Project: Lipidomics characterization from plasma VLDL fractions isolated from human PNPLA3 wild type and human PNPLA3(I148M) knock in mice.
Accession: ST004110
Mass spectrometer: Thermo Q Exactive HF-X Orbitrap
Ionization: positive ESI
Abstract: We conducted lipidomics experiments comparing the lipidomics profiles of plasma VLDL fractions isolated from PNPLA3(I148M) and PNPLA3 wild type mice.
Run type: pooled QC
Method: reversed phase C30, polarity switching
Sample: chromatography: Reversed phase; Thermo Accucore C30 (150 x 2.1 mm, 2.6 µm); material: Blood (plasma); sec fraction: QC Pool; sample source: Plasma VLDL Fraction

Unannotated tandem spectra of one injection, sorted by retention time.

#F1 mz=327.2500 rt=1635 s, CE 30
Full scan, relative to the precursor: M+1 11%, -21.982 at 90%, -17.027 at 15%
mz,intensity
89.060,33
102.895,17
119.967,19
139.111,17
207.067,18
327.249,100

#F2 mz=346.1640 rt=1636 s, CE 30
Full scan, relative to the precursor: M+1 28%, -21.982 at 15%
mz,intensity
54.608,19
69.711,18
71.580,18
75.555,18
88.550,18
95.587,18
117.367,19
130.864,19
162.437,19
178.907,17
213.604,100
213.617,30
279.477,23
299.502,18
302.555,31
312.533,20
314.520,18

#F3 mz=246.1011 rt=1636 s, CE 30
mz,intensity
51.952,87
86.895,91
227.226,88
236.235,99
236.962,100

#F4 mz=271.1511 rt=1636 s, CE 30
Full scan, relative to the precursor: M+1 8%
mz,intensity
142.898,20
194.909,20
207.264,21
271.152,100

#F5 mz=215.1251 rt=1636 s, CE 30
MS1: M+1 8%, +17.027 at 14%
mz,intensity
50.996,9
212.821,44
212.833,14
215.125,100

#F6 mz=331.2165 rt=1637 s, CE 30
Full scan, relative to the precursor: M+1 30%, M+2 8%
mz,intensity
101.059,10
143.087,10
154.130,10
189.933,11
201.882,12
203.106,10
211.924,100
325.824,10
327.829,11
331.216,98

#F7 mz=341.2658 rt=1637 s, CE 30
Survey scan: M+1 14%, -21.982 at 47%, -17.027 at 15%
mz,intensity
87.887,12
103.025,14
132.885,12
211.034,100
211.047,59
252.261,15
341.266,37

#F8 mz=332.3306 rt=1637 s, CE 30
mz,intensity
91.055,13
131.051,9
134.888,11
149.059,100
212.997,65
218.151,9
220.209,9
275.024,10
332.331,31

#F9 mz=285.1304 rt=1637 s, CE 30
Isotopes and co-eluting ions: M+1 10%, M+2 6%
mz,intensity
63.981,6
75.078,6
97.076,7
108.957,6
149.040,5
156.910,7
189.101,11
200.068,6
210.264,100
218.921,6
285.131,12

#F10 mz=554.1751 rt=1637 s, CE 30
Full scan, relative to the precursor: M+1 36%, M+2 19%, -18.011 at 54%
mz,intensity
148.105,18
194.964,21
195.015,17
214.106,100
214.116,21
339.062,19
362.374,21
362.397,19
415.009,19
452.025,16

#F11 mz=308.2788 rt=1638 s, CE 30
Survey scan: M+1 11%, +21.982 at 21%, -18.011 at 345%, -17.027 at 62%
mz,intensity
70.084,61
89.060,100
106.873,69
253.049,56

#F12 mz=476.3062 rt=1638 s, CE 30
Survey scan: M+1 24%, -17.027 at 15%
mz,intensity
53.910,13
92.923,14
212.223,27
212.235,100
265.930,14
364.420,13
365.344,14
447.888,15

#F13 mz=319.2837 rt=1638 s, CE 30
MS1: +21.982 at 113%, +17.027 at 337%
mz,intensity
54.977,77
72.911,79
152.814,82
267.081,93
281.307,100

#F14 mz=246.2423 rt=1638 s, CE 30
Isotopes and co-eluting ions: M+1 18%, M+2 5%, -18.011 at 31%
mz,intensity
50.946,4
86.107,4
106.086,6
129.124,4
155.988,4
195.246,4
212.756,27
246.242,100

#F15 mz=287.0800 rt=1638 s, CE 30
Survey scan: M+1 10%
mz,intensity
81.053,16
139.978,17
177.067,100
186.943,15
212.821,76
223.965,15

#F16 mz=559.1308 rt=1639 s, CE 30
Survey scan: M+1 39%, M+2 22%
mz,intensity
50.022,75
82.985,84
154.159,84
169.940,89
236.866,86
263.829,89
295.112,82
307.984,75
318.059,76
338.252,82
380.716,100

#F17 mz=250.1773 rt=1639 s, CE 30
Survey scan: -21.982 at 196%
mz,intensity
64.000,38
64.060,39
69.972,40
194.242,42
215.798,49
250.178,100

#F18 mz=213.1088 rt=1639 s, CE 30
mz,intensity
175.088,10
210.858,100
213.112,13

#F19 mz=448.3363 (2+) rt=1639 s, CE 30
mz,intensity
64.006,31
83.538,36
92.449,31
125.647,33
141.097,31
161.906,33
181.036,31
184.967,37
214.292,75
214.305,100
219.061,32
302.556,53
471.181,32
553.525,32
589.545,34
592.448,32
600.580,43
753.958,42

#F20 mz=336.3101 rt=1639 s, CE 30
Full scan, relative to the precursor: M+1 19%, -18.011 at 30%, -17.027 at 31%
mz,intensity
59.074,13
74.037,14
81.088,12
87.872,12
89.060,34
118.115,12
140.005,13
151.096,19
176.158,13
179.911,12
212.050,100

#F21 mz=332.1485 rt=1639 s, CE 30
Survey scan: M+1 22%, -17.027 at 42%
mz,intensity
149.059,100
153.132,11
196.817,12
211.898,80
211.910,21
260.748,11

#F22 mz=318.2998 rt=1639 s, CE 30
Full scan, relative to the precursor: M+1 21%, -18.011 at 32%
mz,intensity
186.918,32
256.262,44
279.951,29
299.115,30
318.299,100

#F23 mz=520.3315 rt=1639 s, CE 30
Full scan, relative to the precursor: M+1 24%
mz,intensity
125.950,74
144.846,81
164.860,79
317.776,74
380.688,100

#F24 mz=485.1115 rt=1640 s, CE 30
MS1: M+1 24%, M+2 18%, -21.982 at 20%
mz,intensity
126.934,100
166.051,88
199.047,100
253.026,97
278.226,91
351.065,97
371.682,91

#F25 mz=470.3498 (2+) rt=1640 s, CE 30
mz,intensity
83.909,24
89.060,25
104.372,24
118.683,23
133.086,26
154.067,23
194.501,22
214.291,51
214.303,100
261.559,23
262.331,24
302.563,35
339.866,26
493.120,28
622.591,24
719.339,26
786.819,25
940.686,24

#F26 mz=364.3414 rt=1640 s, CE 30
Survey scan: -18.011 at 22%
mz,intensity
52.975,12
211.036,100
211.049,29
234.770,12
242.247,12
248.858,11
255.045,12
305.312,10

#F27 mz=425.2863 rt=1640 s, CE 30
mz,intensity
64.082,51
86.098,54
89.060,86
133.086,53
162.090,50
174.151,58
224.103,54
234.943,57
240.118,51
425.286,100

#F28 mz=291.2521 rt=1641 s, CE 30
mz,intensity
64.922,70
89.060,100
147.093,80
243.251,96

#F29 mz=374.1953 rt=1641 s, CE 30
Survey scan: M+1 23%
mz,intensity
78.960,100
89.880,88
135.127,89
143.094,88
322.222,94

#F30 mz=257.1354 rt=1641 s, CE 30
mz,intensity
91.094,44
123.964,57
156.956,45
205.765,51
217.796,48
257.135,100

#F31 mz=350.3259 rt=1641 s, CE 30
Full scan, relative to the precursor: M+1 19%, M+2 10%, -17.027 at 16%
mz,intensity
54.069,9
67.888,11
210.924,26
210.937,100
226.844,11
347.715,12

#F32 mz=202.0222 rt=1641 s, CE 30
mz,intensity
51.955,14
64.082,13
73.105,10
138.861,12
173.093,11
179.006,100
202.023,13

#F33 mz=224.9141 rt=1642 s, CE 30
mz,intensity
57.931,19
100.113,21
133.058,18
142.861,29
183.962,18
201.898,83
209.864,19
214.100,25
214.109,100
217.989,19

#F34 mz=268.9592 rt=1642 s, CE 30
mz,intensity
66.095,38
170.083,58
187.902,100

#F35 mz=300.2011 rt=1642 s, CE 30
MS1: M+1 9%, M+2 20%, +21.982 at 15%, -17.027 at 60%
mz,intensity
75.987,34
89.060,100
96.930,33
133.086,42
181.065,36
194.920,36

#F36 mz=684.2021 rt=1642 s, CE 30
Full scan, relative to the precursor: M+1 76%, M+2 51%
mz,intensity
66.974,88
91.058,86
148.926,76
153.078,84
175.787,96
244.922,100
254.905,89

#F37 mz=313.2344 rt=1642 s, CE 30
mz,intensity
61.958,31
90.017,31
124.916,33
129.885,33
193.074,30
196.805,32
313.234,100

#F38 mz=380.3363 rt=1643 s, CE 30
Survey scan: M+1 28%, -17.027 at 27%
mz,intensity
52.926,22
89.060,41
124.167,18
176.867,25
213.241,100
242.307,21
258.855,18
300.124,20

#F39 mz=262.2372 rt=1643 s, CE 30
mz,intensity
217.277,20
262.237,100

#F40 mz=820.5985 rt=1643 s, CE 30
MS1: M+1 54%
mz,intensity
68.964,27
89.060,100
133.085,32
213.156,83
213.168,71
220.066,29
241.847,24
322.377,32
480.181,28
619.980,37
711.095,28

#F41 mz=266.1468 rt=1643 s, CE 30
mz,intensity
53.940,32
130.125,32
178.984,32
221.126,100
242.028,36

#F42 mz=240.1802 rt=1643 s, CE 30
mz,intensity
66.965,7
72.018,8
94.068,8
99.915,8
210.828,100

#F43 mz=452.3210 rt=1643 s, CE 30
mz,intensity
51.959,71
54.911,80
89.060,100
248.093,77
290.795,81
355.313,81

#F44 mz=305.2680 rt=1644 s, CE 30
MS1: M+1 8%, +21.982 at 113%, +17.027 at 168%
mz,intensity
78.066,14
89.060,35
211.897,100
211.909,30
215.276,14
298.174,16

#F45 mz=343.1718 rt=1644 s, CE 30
mz,intensity
105.034,42
163.075,100
188.188,26
211.187,25
221.113,26
232.889,27
250.293,27

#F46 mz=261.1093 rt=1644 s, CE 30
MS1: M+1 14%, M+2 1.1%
mz,intensity
62.982,5
63.983,4
101.853,3
213.785,20
261.109,100

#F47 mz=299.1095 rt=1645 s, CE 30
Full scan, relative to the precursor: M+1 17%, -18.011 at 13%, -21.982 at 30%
mz,intensity
77.879,30
95.991,31
100.076,33
214.241,100
214.253,69
299.109,65

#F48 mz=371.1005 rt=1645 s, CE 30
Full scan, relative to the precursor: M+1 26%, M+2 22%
mz,intensity
83.117,45
87.909,52
89.060,74
91.058,90
92.993,46
133.086,78
260.994,56
285.009,100

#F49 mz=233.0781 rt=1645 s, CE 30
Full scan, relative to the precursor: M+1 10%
mz,intensity
53.775,11
58.249,11
67.352,12
67.600,11
68.966,11
72.663,11
90.855,11
95.346,11
118.251,11
135.184,12
158.753,12
173.181,12
175.620,12
177.559,12
211.317,100
211.329,20
233.078,64

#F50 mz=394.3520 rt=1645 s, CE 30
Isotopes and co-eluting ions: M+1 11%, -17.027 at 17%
mz,intensity
51.046,86
62.001,100
66.902,78
76.890,79
83.990,78
169.108,97
169.116,87
216.152,91
246.014,95

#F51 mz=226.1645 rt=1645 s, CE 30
mz,intensity
58.892,41
69.103,43
84.960,71
117.979,55
133.834,51
143.959,51
143.997,77
161.969,84
162.007,100

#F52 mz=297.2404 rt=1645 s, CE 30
mz,intensity
55.017,98
64.082,100
76.092,98
90.869,92
102.861,89

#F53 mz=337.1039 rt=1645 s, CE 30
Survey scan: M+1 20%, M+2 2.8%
mz,intensity
55.049,8
82.093,9
91.044,10
140.867,11
175.851,11
230.988,10
239.799,9
309.758,9
337.104,100

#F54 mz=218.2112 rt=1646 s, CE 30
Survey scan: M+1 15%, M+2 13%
mz,intensity
77.938,9
187.851,10
218.211,100

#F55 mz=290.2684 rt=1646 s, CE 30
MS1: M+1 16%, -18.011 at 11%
mz,intensity
122.081,7
212.103,13
212.113,53
217.975,7
242.248,26
290.268,100

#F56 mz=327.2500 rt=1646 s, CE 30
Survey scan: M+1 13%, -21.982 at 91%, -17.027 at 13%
mz,intensity
89.060,35
133.128,16
159.864,18
202.214,15
289.049,16
327.250,100

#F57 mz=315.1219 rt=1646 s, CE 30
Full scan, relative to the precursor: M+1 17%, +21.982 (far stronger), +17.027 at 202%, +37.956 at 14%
mz,intensity
77.081,17
149.059,92
214.075,100
289.001,19

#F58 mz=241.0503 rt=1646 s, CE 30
mz,intensity
54.910,71
72.097,54
107.873,50
125.112,52
167.170,59
177.008,100
212.103,51
241.050,83

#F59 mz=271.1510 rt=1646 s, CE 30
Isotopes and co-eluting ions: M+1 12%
mz,intensity
200.164,16
211.860,100
211.873,27
231.805,13
271.151,89

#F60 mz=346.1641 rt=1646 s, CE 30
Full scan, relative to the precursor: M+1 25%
mz,intensity
64.028,86
135.930,88
262.127,95
290.691,89
302.899,100
325.351,96
